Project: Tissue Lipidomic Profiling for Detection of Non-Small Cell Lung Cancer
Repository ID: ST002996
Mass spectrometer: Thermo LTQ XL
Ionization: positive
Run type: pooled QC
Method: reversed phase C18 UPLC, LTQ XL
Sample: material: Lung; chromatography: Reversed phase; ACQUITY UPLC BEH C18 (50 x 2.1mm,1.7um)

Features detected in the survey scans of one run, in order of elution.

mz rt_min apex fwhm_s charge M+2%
734.567 16.71 8.4e3 11 - -
53.514 16.71 8.1e3 5 - -
926.814 16.72 7.2e4 8 1 17
197.125 16.72 5.7e4 5 - -
902.799 16.72 2.4e4 5 - -
893.698 16.72 1.6e4 9 1 -
1229.836 16.72 1.2e4 18 - -
236.112 16.72 1.1e4 26 - -
274.273 16.72 1.0e4 38 - -
209.153 16.72 7.7e3 30 - -
99.978 16.74 6.6e4 5 - -
429.643 16.74 2.6e4 8 - -
877.722 16.74 2.4e4 10 1 -
966.691 16.74 2.0e4 6 - -
70.939 16.74 1.9e4 8 - -
344.226 16.74 1.9e4 12 - -
241.676 16.74 1.3e4 6 - -
198.993 16.74 1.2e4 7 - -
388.392 16.74 1.1e4 16 - -
315.657 16.74 1.1e4 6 - -
199.004 16.74 7.9e3 11 - -
69.044 16.75 5.5e4 8 - -
974.813 16.75 2.5e4 12 1 -
966.676 16.75 1.8e4 17 - -
618.674 16.75 1.5e4 18 - -
238.094 16.75 1.4e4 14 - -
121.126 16.75 1.4e4 12 - -
315.652 16.75 1.4e4 11 - -
1469.013 16.75 1.3e4 20 1 -
184.169 16.75 1.3e4 12 - -
53.520 16.75 1.1e4 12 - -
919.710 16.75 9.8e3 7 1 -
68.743 16.75 9.4e3 11 - -
54.019 16.75 8.7e3 14 - -
282.142 16.75 8.2e3 5 - -
78.914 16.75 5.7e3 20 - -
948.798 16.77 9.2e4 13 1 16
300.201 16.77 2.0e4 22 - -
903.738 16.77 1.8e4 10 - -
1229.861 16.77 1.4e4 12 - -
343.294 16.77 1.3e4 29 - -
118.122 16.77 1.2e4 13 - -
190.953 16.77 1.2e4 6 - -
795.932 16.77 9.6e3 22 - -
53.520 16.77 9.2e3 5 - -
146.080 16.77 9.1e3 14 - -
154.672 16.77 9.0e3 7 - -
281.340 16.77 7.3e3 7 - -
197.129 16.78 5.5e4 4 - -
198.986 16.78 3.6e4 13 - -
84.082 16.78 1.5e4 12 - -
158.117 16.78 6.4e3 8 - -
716.631 16.80 1.2e4 10 - -
282.278 16.80 1.1e4 6 - -
1363.198 16.80 1.0e4 4 - -
110.059 16.80 9.0e3 12 - -
214.089 16.80 8.9e3 14 - -
54.028 16.81 6.8e3 5 - -
197.118 16.83 3.1e4 5 - -
236.112 16.83 9.9e3 12 - -
834.751 16.84 3.9e4 9 1 18
808.735 16.84 1.9e4 12 1 -
132.101 16.84 1.8e4 11 - -
392.292 16.84 1.0e4 5 - -
914.814 16.84 8.1e3 10 - -
283.659 16.84 5.1e3 4 - -
950.814 16.86 8.1e4 14 - -
860.767 16.86 7.3e4 5 1 -
105.041 16.86 1.5e4 10 - -
782.722 16.86 8.0e3 9 - -
886.782 16.87 4.2e4 7 1 -
330.336 16.87 7.5e3 8 - -
503.316 16.87 5.2e3 5 - -
177.035 16.89 1.3e4 8 - -
977.831 16.89 1.2e4 20 - -
966.696 16.89 1.2e4 4 - -
929.754 16.89 8.9e3 5 - -
951.817 16.90 5.1e4 8 1 -
60.080 16.90 4.1e4 16 - -
88.111 16.90 3.5e4 37 - -
84.081 16.90 1.4e4 6 - -
978.850 16.90 7.3e3 4 - -
324.215 16.92 2.4e4 8 - -
385.353 16.93 1.6e4 10 - -
913.801 16.93 7.1e3 5 - -
386.352 16.93 7.0e3 9 - -
121.128 16.96 1.1e4 8 - -
188.128 16.96 1.0e4 9 - -
296.257 16.98 5.6e4 50 - -
929.833 16.98 4.0e4 11 - -
225.148 16.98 1.6e4 13 - -
311.012 16.99 5.5e4 17 - -
369.350 16.99 4.3e4 6 - -
298.273 16.99 2.9e4 12 - -
256.175 16.99 2.9e4 9 - -
251.142 16.99 1.4e4 48 - -
62.059 16.99 1.3e4 20 - -
94.309 17.00 1.1e5 6 - -
283.756 17.00 9.0e4 10 - -
100.202 17.00 7.5e4 5 - -
69.044 17.00 6.8e4 11 - -
903.804 17.00 6.3e4 8 - -
1315.198 17.00 4.7e4 6 1 50
879.737 17.00 4.4e4 10 1 -
198.981 17.00 4.0e4 5 - -
392.285 17.00 4.0e4 52 - -
338.340 17.00 3.6e4 17 - -
218.138 17.00 2.5e4 11 - -
70.939 17.00 2.5e4 6 - -
198.979 17.00 2.5e4 10 - -
94.420 17.00 2.4e4 5 - -
442.398 17.00 2.2e4 9 - -
104.106 17.00 2.0e4 30 - -
70.790 17.00 1.9e4 8 - -
79.094 17.00 1.8e4 11 - -
1142.369 17.00 1.3e4 7 - -
54.015 17.00 1.2e4 7 - -
74.096 17.00 1.1e4 12 - -
54.019 17.00 9.8e3 10 - -
197.126 17.02 7.6e4 4 - -
796.736 17.02 6.3e4 7 1 -
385.349 17.02 5.7e4 48 - -
198.986 17.02 4.6e4 11 - -
273.508 17.02 4.5e4 5 - -
198.983 17.02 3.8e4 6 - -
198.977 17.02 2.6e4 8 - -
906.759 17.02 2.1e4 8 - -
58.621 17.02 2.0e4 8 - -
279.163 17.02 1.9e4 4 - -
197.045 17.02 1.7e4 10 - -
905.752 17.02 1.7e4 11 - -
195.122 17.02 1.6e4 16 - -
197.206 17.02 1.6e4 10 - -
78.092 17.02 1.4e4 13 - -
218.699 17.02 1.3e4 8 - -
60.056 17.02 8.6e3 12 - -
197.124 17.03 7.5e4 6 - -
429.644 17.03 3.3e4 6 - -
966.694 17.03 2.4e4 7 - -
895.712 17.03 2.3e4 6 - -
976.830 17.03 2.2e4 10 - -
358.366 17.03 2.0e4 11 - -
280.263 17.03 1.8e4 13 - -
90.054 17.03 1.7e4 10 - -
524.544 17.03 1.4e4 6 - -
283.853 17.03 1.3e4 6 - -
1229.821 17.03 1.3e4 13 - -
141.113 17.03 1.2e4 24 - -
53.521 17.03 1.2e4 9 - -
60.420 17.03 1.2e4 10 - -
69.641 17.03 1.1e4 11 - -
194.060 17.03 1.0e4 16 - -
692.632 17.05 2.4e4 4 - -
618.686 17.05 1.9e4 10 - -
878.806 17.05 1.8e4 4 - -
388.253 17.05 1.4e4 11 - -
53.520 17.05 1.3e4 6 - -
282.947 17.05 1.1e4 10 - -
190.955 17.05 1.1e4 12 - -
283.465 17.05 1.1e4 6 - -
54.021 17.05 1.1e4 11 - -
283.368 17.05 9.5e3 11 - -
68.744 17.05 8.1e3 17 - -
124.038 17.06 1.8e4 19 - -
97.075 17.08 2.4e4 14 - -
853.722 17.08 1.7e4 4 - -
388.392 17.08 9.4e3 27 - -
328.283 17.09 1.8e4 20 - -
978.845 17.09 1.1e4 10 - -
952.830 17.11 4.7e4 9 1 -
718.647 17.11 1.2e4 4 - -
530.344 17.11 8.1e3 11 - -
836.767 17.12 3.3e4 8 1 -
90.090 17.12 2.2e4 6 - -
177.035 17.12 1.3e4 12 - -
212.149 17.12 1.2e4 4 - -
980.861 17.12 8.8e3 7 - -
862.783 17.14 7.4e4 7 1 15
888.799 17.14 5.9e4 7 1 18
250.971 17.14 5.1e3 5 - -
138.054 17.14 4.0e3 5 - -
150.112 17.15 1.9e4 4 - -
385.354 17.17 1.6e4 9 - -
822.760 17.17 1.2e4 4 - -
214.089 17.17 8.7e3 8 - -
311.017 17.17 8.5e3 5 - -
101.095 17.17 8.1e3 5 - -
121.125 17.18 3.2e4 5 - -
429.408 17.20 2.2e4 5 - -
102.130 17.20 9.9e3 5 - -
84.083 17.20 6.2e3 4 - -
88.075 17.21 4.3e4 13 - -
158.117 17.23 7.4e3 8 - -
121.120 17.26 3.8e4 13 - -
146.081 17.26 8.0e3 12 - -
68.744 17.26 7.5e3 10 - -
100.314 17.27 9.8e4 6 - -
930.845 17.27 5.9e4 9 1 24
100.426 17.27 3.6e4 6 - -
881.752 17.27 2.8e4 10 - -
273.508 17.27 2.8e4 10 - -
198.988 17.27 2.5e4 12 - -
121.128 17.27 1.0e4 12 - -
198.994 17.27 8.4e3 16 - -
360.360 17.27 7.1e3 15 - -
221.059 17.29 1.8e4 18 - -
94.644 17.29 1.6e4 4 - -
928.830 17.30 9.1e4 9 1 -
94.533 17.30 7.4e4 4 - -
197.121 17.30 5.1e4 5 - -
69.044 17.30 3.8e4 7 - -
897.728 17.30 1.8e4 9 - -
855.738 17.30 1.6e4 7 - -
198.991 17.30 1.6e4 11 - -
54.027 17.30 1.1e4 6 - -
918.844 17.30 8.9e3 11 - -
69.641 17.30 7.3e3 13 - -
154.674 17.30 7.1e3 12 - -
824.768 17.32 9.1e4 6 1 13
955.847 17.32 1.3e4 13 - -
923.743 17.32 1.1e4 7 - -
219.203 17.32 9.4e3 7 - -
339.344 17.32 8.5e3 23 - -
338.330 17.32 7.6e3 7 - -
283.853 17.32 7.5e3 12 - -
882.757 17.33 2.0e4 8 - -
907.769 17.33 1.4e4 10 - -
242.175 17.33 1.2e4 9 - -
338.344 17.33 9.0e3 8 - -
68.744 17.33 6.5e3 5 - -
53.521 17.33 4.4e3 4 - -
197.118 17.35 3.4e4 4 - -
225.148 17.35 1.6e4 7 - -
344.226 17.35 1.4e4 15 - -
853.802 17.35 9.7e3 8 - -
1319.231 17.35 8.8e3 4 - -
369.350 17.36 2.5e4 4 - -
198.984 17.36 2.2e4 10 - -
90.976 17.36 1.6e4 17 - -
96.044 17.36 8.4e3 5 - -
680.477 17.36 6.1e3 21 - -
90.054 17.38 1.3e4 8 - -
282.278 17.38 7.8e3 14 - -
338.340 17.39 2.4e4 12 - -
917.832 17.39 8.0e3 6 - -
225.149 17.39 7.8e3 12 - -
237.094 17.39 7.8e3 7 - -
100.111 17.39 7.6e3 11 - -
916.834 17.39 6.9e3 4 - -
413.264 17.39 5.4e3 25 - -
155.128 17.39 5.3e3 11 - -
873.774 17.39 4.9e3 5 - -
890.814 17.41 2.5e4 9 1 26
430.412 17.41 8.3e3 6 - -
101.095 17.41 7.7e3 5 - -
197.047 17.41 4.5e3 24 - -
864.798 17.42 2.2e4 9 1 -
176.107 17.42 5.6e3 9 - -
272.221 17.42 5.3e3 9 - -
927.817 17.42 4.2e3 6 - -
95.060 17.42 3.2e3 10 - -
172.134 17.44 7.1e3 13 - -
386.353 17.45 3.4e3 7 - -
197.117 17.47 4.3e3 6 - -
149.022 17.47 3.2e3 9 - -
197.124 17.48 2.0e4 6 - -
279.155 17.48 5.3e3 7 - -
1229.828 17.48 4.7e3 6 - -
280.266 17.50 3.9e3 7 - -
314.268 17.50 3.5e3 6 - -
931.848 17.51 2.1e4 7 - -
338.331 17.51 4.2e3 15 - -
932.860 17.53 2.9e4 7 1 24
102.130 17.53 9.5e3 5 - -
956.858 17.53 6.0e3 20 - -
925.761 17.53 5.2e3 7 - -
104.070 17.53 3.7e3 18 - -
121.118 17.54 1.6e4 6 - -
909.784 17.54 8.4e3 8 1 -
883.768 17.54 7.4e3 8 - -
100.538 17.54 7.1e3 6 - -
149.022 17.54 3.7e3 24 - -
177.035 17.56 1.3e4 18 - -
221.061 17.56 7.0e3 11 - -
228.989 17.56 6.8e3 10 - -
205.087 17.56 6.0e3 5 - -
958.879 17.56 5.5e3 7 - -
315.657 17.56 5.3e3 17 - -
908.853 17.56 4.9e3 6 - -
228.195 17.56 3.6e3 9 - -
170.092 17.56 3.3e3 7 - -
79.075 17.58 1.1e5 14 - -
852.807 17.58 1.6e4 7 1 -
565.562 17.58 3.8e3 11 - -
65.365 17.58 3.4e3 14 - -
1142.348 17.58 3.4e3 6 - -
159.112 17.58 3.3e3 5 - -
852.798 17.59 2.3e4 6 1 -
197.128 17.59 2.1e4 11 - -
957.867 17.59 5.0e3 11 - -
241.676 17.59 4.6e3 15 - -
197.210 17.59 4.1e3 18 - -
373.341 17.59 4.1e3 18 - -
443.394 17.59 3.4e3 10 - -
69.641 17.59 3.3e3 7 - -
178.158 17.59 2.8e3 8 - -
88.075 17.61 4.1e4 7 - -
907.850 17.61 1.3e4 8 - -
116.070 17.61 6.0e3 18 - -
122.096 17.61 4.6e3 9 - -
531.347 17.61 4.1e3 8 - -
273.508 17.62 1.2e4 7 - -
155.128 17.62 5.4e3 17 - -
54.013 17.62 4.8e3 9 - -
502.290 17.62 3.9e3 4 - -
537.533 17.62 3.0e3 11 - -
54.019 17.62 2.9e3 8 - -
371.324 17.62 2.3e3 5 - -
114.091 17.64 5.2e3 5 - -
900.803 17.64 4.3e3 18 - -
244.192 17.65 6.4e3 19 - -
130.085 17.65 4.7e3 22 - -
172.152 17.65 4.6e3 16 - -
143.081 17.65 3.3e3 8 - -
83.060 17.65 2.3e3 5 - -
197.125 17.67 3.2e3 7 - -
280.265 17.68 4.5e3 9 - -
618.687 17.70 5.2e3 10 - -
307.054 17.70 3.0e3 8 - -
174.161 17.72 2.6e4 4 - -
406.333 17.72 6.2e3 11 - -
103.114 17.72 4.6e3 14 - -
152.070 17.72 3.6e3 8 - -
72.080 17.72 3.3e3 14 - -
144.065 17.72 2.5e3 8 - -
186.149 17.72 2.2e3 8 - -
53.515 17.72 1.9e3 11 - -
385.353 17.73 1.8e4 19 - -
121.140 17.73 3.2e3 6 - -
121.107 17.73 2.8e3 8 - -
443.393 17.73 2.7e3 9 - -
297.264 17.73 2.4e3 10 - -
502.320 17.75 6.1e3 11 - -
437.349 17.75 4.1e3 6 - -
902.824 17.75 3.7e3 9 - -
343.335 17.75 3.4e3 5 - -
206.089 17.75 3.3e3 15 - -
959.881 17.75 3.2e3 4 - -
170.067 17.75 3.1e3 10 - -
138.054 17.75 2.5e3 12 - -
124.075 17.75 2.0e3 9 - -
197.133 17.76 1.5e4 6 - -
344.230 17.76 4.4e3 8 - -
117.101 17.76 3.8e3 15 - -
170.092 17.76 3.1e3 17 - -
202.143 17.76 2.7e3 12 - -
54.004 17.76 2.0e3 7 - -
88.075 17.78 3.9e4 11 - -
197.130 17.78 1.5e4 10 - -
933.864 17.78 6.9e3 6 - -
391.291 17.78 6.4e3 11 - -
256.177 17.78 6.0e3 25 - -
64.016 17.78 5.0e3 9 - -
111.091 17.78 2.6e3 6 - -
297.261 17.80 5.0e3 16 - -
384.337 17.80 4.2e3 8 - -
388.256 17.80 3.9e3 10 - -
339.347 17.80 3.7e3 5 - -
61.065 17.80 3.6e3 9 - -
198.997 17.80 3.0e3 11 - -
907.860 17.81 6.8e3 4 - -
211.143 17.81 2.9e3 10 - -
194.117 17.81 2.5e3 9 - -
534.346 17.81 2.3e3 8 - -
270.206 17.81 1.8e3 5 - -
906.844 17.83 1.2e4 10 1 -
279.145 17.83 3.0e3 10 - -
121.119 17.84 2.6e4 4 - -
934.876 17.84 3.9e3 8 - -
881.834 17.84 3.3e3 6 - -
217.190 17.84 2.6e3 8 - -
79.075 17.86 9.7e4 10 - -
211.169 17.86 2.3e3 9 - -
121.128 17.87 7.8e3 19 - -
273.508 17.92 8.9e3 7 - -
